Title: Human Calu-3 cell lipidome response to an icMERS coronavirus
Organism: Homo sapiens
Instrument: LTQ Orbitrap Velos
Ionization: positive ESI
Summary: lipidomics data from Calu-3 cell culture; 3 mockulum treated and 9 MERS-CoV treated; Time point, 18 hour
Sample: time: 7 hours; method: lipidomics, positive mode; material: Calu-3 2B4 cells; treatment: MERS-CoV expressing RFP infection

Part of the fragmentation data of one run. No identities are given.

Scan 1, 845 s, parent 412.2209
313.1145 / 6, 355.1509 / 31, 356.1502 / 100, 357.1726 / 9, 369.2144 / 14, 370.2686 / 3, 394.2191 / 3, 395.3204 / 3

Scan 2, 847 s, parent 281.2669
83.0991 / 2, 95.1170 / 3, 114.1229 / 2, 128.0502 / 3, 135.0725 / 3, 137.0947 / 3, 142.0541 / 3, 149.1443 / 3, 151.1307 / 3, 152.1879 / 3, 156.1061 / 3, 163.1866 / 2, 165.1641 / 2, 166.1225 / 4, 167.2072 / 2, 170.1375 / 2, 171.2219 / 3, 177.1378 / 2, 180.1835 / 3, 185.1252 / 3, 207.1939 / 2, 223.2753 / 3, 245.2673 / 9, 246.2384 / 40, 247.2264 / 13, 263.2146 / 34, 264.2276 / 100, 265.2566 / 29

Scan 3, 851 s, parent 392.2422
223.1281 / 2, 290.1836 / 3, 306.1815 / 18, 307.1846 / 58, 308.1869 / 100, 309.1720 / 2, 364.2507 / 2, 374.2437 / 7, 392.2451 / 39

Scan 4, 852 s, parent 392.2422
289.1741 / 3, 290.1830 / 14, 306.2171 / 5, 307.1935 / 12, 308.2019 / 48, 309.1691 / 6, 374.2822 / 100

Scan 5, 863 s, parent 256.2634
83.1007 / 16, 88.0349 / 9, 102.1120 / 8, 116.1291 / 7, 123.1292 / 3, 137.0159 / 6, 138.1075 / 9, 142.1340 / 8, 144.1419 / 11, 149.0622 / 7, 152.0850 / 5, 154.0527 / 18, 155.0069 / 4, 159.1522 / 10, 165.1494 / 4, 173.1922 / 5, 175.2125 / 4, 179.2003 / 16, 182.1941 / 7, 186.1352 / 6, 196.2296 / 5, 197.1400 / 52, 199.1837 / 3, 200.2277 / 12, 201.1217 / 11, 202.2251 / 14, 210.1708 / 3, 211.0084 / 6, 212.1640 / 9, 215.1021 / 21, 221.2585 / 25, 221.9846 / 9, 224.2527 / 3, 238.2606 / 100, 239.2606 / 76, 239.9620 / 5

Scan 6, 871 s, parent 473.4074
128.8978 / 9, 151.0796 / 9, 163.9660 / 14, 168.9161 / 10, 195.1452 / 11, 225.9643 / 14, 226.9088 / 12, 248.1229 / 22, 248.8301 / 14, 265.1222 / 10, 266.1748 / 19, 283.1609 / 11, 284.9205 / 13, 327.1125 / 10, 356.1768 / 10, 361.1684 / 13, 371.2459 / 9, 383.1155 / 9, 385.3888 / 15, 388.0906 / 44, 389.0180 / 17, 400.2069 / 16, 402.3120 / 16, 409.4586 / 9, 413.2801 / 55, 414.1750 / 18, 415.9271 / 17, 417.2876 / 100, 418.3528 / 12, 420.1066 / 9, 429.4980 / 18, 431.2103 / 66, 437.3475 / 9, 455.3819 / 99, 456.2690 / 79, 457.3482 / 14

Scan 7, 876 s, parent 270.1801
68.9429 / 3, 111.1502 / 3, 116.1126 / 4, 124.0596 / 10, 128.9566 / 11, 140.0078 / 9, 142.0979 / 6, 145.0073 / 15, 150.0992 / 3, 151.0146 / 6, 157.0890 / 11, 160.1466 / 4, 163.0267 / 5, 165.1864 / 10, 170.0130 / 3, 172.1887 / 4, 177.1674 / 9, 186.0695 / 3, 186.9663 / 6, 210.0776 / 21, 213.0254 / 13, 215.1025 / 14, 217.1950 / 22, 226.0258 / 7, 228.0082 / 22, 233.1738 / 16, 234.2257 / 32, 235.2345 / 49, 238.2228 / 5, 242.2014 / 9, 252.2137 / 100, 253.1458 / 93

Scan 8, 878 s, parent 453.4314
151.0836 / 5, 168.9929 / 3, 177.1147 / 3, 180.9299 / 4, 206.9449 / 4, 209.1515 / 3, 210.2262 / 6, 211.2299 / 3, 226.1671 / 42, 227.1534 / 100, 228.1712 / 39, 237.2480 / 4, 291.0577 / 3, 292.0570 / 5, 312.2169 / 29, 321.1805 / 9, 324.2493 / 3, 337.2896 / 4, 349.2495 / 3, 351.3611 / 3, 365.3116 / 9, 368.1325 / 7, 369.1747 / 6, 375.1580 / 3, 379.1427 / 3, 391.4163 / 5, 393.4711 / 10, 395.2039 / 16, 397.1143 / 4, 409.0926 / 4, 411.1812 / 9, 412.1511 / 4, 418.3149 / 5, 434.3400 / 3, 435.2954 / 34, 436.3950 / 26

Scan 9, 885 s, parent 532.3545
319.1098 / 4, 375.1721 / 100, 431.2344 / 82, 487.2972 / 31, 532.3582 / 6

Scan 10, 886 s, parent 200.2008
102.0911 / 1, 200.2011 / 100

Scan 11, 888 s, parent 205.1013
93.9876 / 3, 95.0293 / 13, 105.1087 / 4, 109.0826 / 15, 123.0965 / 14, 132.9181 / 7, 135.0511 / 53, 136.9954 / 3, 145.0142 / 16, 146.9354 / 2, 149.0258 / 100, 163.1696 / 39, 164.0307 / 8, 164.9314 / 6, 177.2037 / 17, 187.1454 / 34, 188.0473 / 25, 189.1671 / 4, 201.1934 / 4, 202.0721 / 24, 203.1075 / 24

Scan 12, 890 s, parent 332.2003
114.0607 / 7, 143.1043 / 19, 149.1138 / 15, 150.1324 / 10, 150.8206 / 10, 170.0464 / 12, 193.0063 / 25, 214.2203 / 8, 221.0841 / 11, 223.1507 / 13, 230.1707 / 11, 232.1746 / 6, 244.2646 / 7, 247.0248 / 17, 248.2654 / 8, 253.1292 / 12, 255.1452 / 21, 261.2236 / 7, 262.1516 / 8, 263.2538 / 16, 269.2133 / 12, 270.1544 / 14, 273.1458 / 12, 276.3012 / 8, 278.3322 / 10, 279.1086 / 19, 286.2828 / 10, 287.2958 / 27, 291.1772 / 11, 294.3490 / 21, 296.2912 / 67, 297.3112 / 6, 300.3224 / 11, 305.1948 / 12, 314.3812 / 56, 315.3485 / 100

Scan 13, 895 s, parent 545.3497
147.1135 / 3, 220.1907 / 6, 223.0237 / 7, 228.1206 / 4, 231.0780 / 3, 233.2338 / 4, 266.0923 / 8, 275.2911 / 4, 284.2507 / 4, 285.3329 / 9, 297.1632 / 4, 318.7191 / 4, 319.9820 / 12, 333.1582 / 3, 359.1261 / 4, 369.1772 / 3, 371.4409 / 4, 373.0923 / 5, 398.4527 / 4, 415.2030 / 3, 429.3702 / 5, 441.4034 / 4, 446.9549 / 5, 459.3916 / 7, 460.2307 / 10, 461.2049 / 14, 471.2655 / 8, 481.3634 / 3, 484.9780 / 26, 499.3816 / 7, 501.2309 / 16, 509.1704 / 9, 510.3671 / 6, 515.1287 / 8, 527.1027 / 100, 528.3202 / 31

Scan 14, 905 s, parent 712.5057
263.0465 / 3, 319.1090 / 27, 375.1720 / 100, 431.2341 / 12

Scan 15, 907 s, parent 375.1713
263.0468 / 26, 319.1093 / 100, 375.1722 / 93

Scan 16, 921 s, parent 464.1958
128.9543 / 42, 134.0618 / 29, 140.0676 / 33, 169.9524 / 31, 276.0139 / 37, 296.1782 / 30, 338.1273 / 34, 371.4327 / 29, 408.1064 / 100

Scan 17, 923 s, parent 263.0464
95.1167 / 5, 97.1247 / 2, 109.1022 / 5, 121.1112 / 4, 123.0987 / 6, 135.1457 / 5, 137.1545 / 2, 147.0284 / 2, 149.1206 / 8, 151.1450 / 4, 161.1442 / 3, 163.1336 / 8, 165.1404 / 8, 175.2177 / 4, 177.1400 / 4, 179.1625 / 2, 189.1495 / 3, 193.1133 / 4, 203.1711 / 3, 205.0525 / 4, 217.2033 / 3, 245.2125 / 100

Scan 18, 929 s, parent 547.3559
90.8774 / 9, 120.9659 / 20, 133.0858 / 34, 134.0886 / 11, 165.0898 / 22, 193.9866 / 12, 207.9979 / 100, 248.2100 / 22, 284.9172 / 11, 291.2339 / 13, 292.2351 / 16, 340.2913 / 61, 375.1676 / 27, 460.2600 / 14

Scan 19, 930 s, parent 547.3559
207.8984 / 10, 208.9976 / 3, 407.3387 / 3, 431.2637 / 2, 459.4976 / 3, 487.2883 / 55, 488.4334 / 2, 503.2284 / 3, 505.3155 / 25, 529.3448 / 14, 530.3926 / 100, 547.3572 / 25

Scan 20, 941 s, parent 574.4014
167.1422 / 5, 177.1011 / 4, 235.2194 / 3, 265.3106 / 4, 310.2938 / 3, 331.2812 / 17, 351.2235 / 3, 389.3973 / 69, 403.4695 / 20, 431.4161 / 14, 447.3633 / 7, 460.2756 / 7, 461.4567 / 3, 472.4075 / 6, 486.5480 / 4, 487.3671 / 100, 488.4046 / 19, 490.5183 / 3, 500.4982 / 5, 513.4692 / 5, 514.4653 / 12, 515.4186 / 7, 517.5563 / 4, 528.7573 / 18, 529.5080 / 9, 530.6403 / 10, 539.3804 / 10, 542.8275 / 4, 545.4221 / 4, 548.1461 / 4, 554.9634 / 4, 555.8799 / 8, 556.6111 / 27, 557.4423 / 28, 565.6386 / 83, 566.8514 / 3

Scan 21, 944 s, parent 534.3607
319.1051 / 2, 320.1143 / 5, 321.1134 / 4, 375.1720 / 19, 376.1749 / 81, 377.1782 / 100, 431.2307 / 3, 432.2368 / 34, 433.2406 / 73, 488.3013 / 3, 489.3031 / 25, 534.3582 / 3

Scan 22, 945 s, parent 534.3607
432.3102 / 9, 433.2822 / 18, 487.6797 / 2, 488.4906 / 21, 489.3600 / 100

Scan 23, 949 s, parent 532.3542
319.1067 / 2, 320.1093 / 2, 375.1719 / 48, 376.1751 / 100, 431.2339 / 25, 432.2376 / 95, 487.2989 / 4, 488.3013 / 37

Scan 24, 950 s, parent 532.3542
431.2849 / 6, 432.2619 / 20, 487.3254 / 17, 488.3138 / 100

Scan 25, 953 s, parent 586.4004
170.0521 / 6, 293.2402 / 5, 340.4223 / 4, 341.3880 / 9, 345.3000 / 4, 358.2525 / 4, 363.3425 / 6, 369.3917 / 5, 387.4128 / 10, 398.3017 / 6, 410.1191 / 4, 431.4142 / 10, 437.5299 / 7, 445.4157 / 7, 477.4841 / 9, 487.3845 / 11, 499.3381 / 6, 501.2627 / 7, 503.5757 / 5, 505.5327 / 8, 510.3295 / 5, 512.2463 / 11, 513.2191 / 9, 525.3873 / 14, 526.4107 / 15, 529.2822 / 11, 530.3318 / 5, 542.4474 / 7, 543.5281 / 5, 544.4218 / 10, 545.0583 / 6, 547.4135 / 12, 553.5833 / 9, 564.0206 / 5, 568.5058 / 45, 569.5832 / 100

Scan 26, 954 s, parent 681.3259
194.9763 / 100, 255.0985 / 9, 293.3445 / 6, 301.3522 / 5, 307.1212 / 4, 349.1215 / 5, 373.0682 / 4, 419.2013 / 3, 445.3387 / 4, 475.3484 / 3, 476.4708 / 4, 480.4233 / 5, 501.3150 / 5, 502.4807 / 3, 511.8255 / 3, 519.3322 / 14, 547.4155 / 3, 555.1008 / 5, 561.6275 / 4, 562.4810 / 5, 579.2696 / 3, 582.3176 / 3, 591.7167 / 3, 596.1594 / 8, 597.2968 / 4, 619.6289 / 3, 620.9346 / 3, 623.5747 / 6, 625.4518 / 6, 635.4703 / 3, 638.2029 / 10, 646.2380 / 6, 653.4266 / 3, 663.1227 / 10, 663.7272 / 12, 664.6310 / 15

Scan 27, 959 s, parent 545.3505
168.0522 / 7, 184.0462 / 23, 185.0703 / 6, 208.0556 / 4, 283.0026 / 2, 322.3260 / 2, 341.2022 / 2, 399.3134 / 3, 433.4488 / 2, 456.7597 / 4, 460.0834 / 5, 461.1707 / 5, 463.3235 / 4, 485.3650 / 100, 488.2659 / 4, 489.7808 / 2, 493.3178 / 2, 503.2880 / 4, 509.3586 / 4, 527.4330 / 49, 528.4294 / 4

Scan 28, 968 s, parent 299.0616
166.1757 / 3, 185.1511 / 2, 197.2433 / 3, 198.1753 / 3, 212.2279 / 3, 226.2313 / 2, 246.2743 / 13, 263.2337 / 5, 264.2476 / 51, 281.2861 / 48, 282.2455 / 100, 283.0546 / 10

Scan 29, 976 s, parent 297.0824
141.0679 / 4, 169.1342 / 3, 181.1848 / 7, 205.1162 / 6, 211.1844 / 3, 219.1158 / 58, 225.2226 / 3, 243.2674 / 2, 251.2704 / 3, 252.1772 / 2, 255.3209 / 3, 279.2301 / 89, 281.0620 / 100

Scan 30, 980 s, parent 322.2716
140.0979 / 4, 148.0684 / 4, 149.1044 / 5, 150.1289 / 4, 151.0902 / 4, 153.0961 / 3, 156.1287 / 4, 163.0927 / 3, 169.1778 / 3, 173.1926 / 5, 185.1321 / 7, 189.1495 / 4, 198.2072 / 3, 207.0544 / 11, 211.1187 / 7, 221.2678 / 8, 222.0787 / 3, 226.2055 / 4, 235.1615 / 7, 236.2510 / 5, 239.1869 / 11, 244.1334 / 4, 263.3003 / 17, 264.2721 / 3, 265.1445 / 21, 266.2155 / 4, 275.3026 / 4, 281.2271 / 5, 286.1761 / 10, 287.2190 / 6, 290.2684 / 4, 294.2547 / 23, 296.1900 / 3, 304.2727 / 83, 305.2120 / 100, 305.9532 / 5
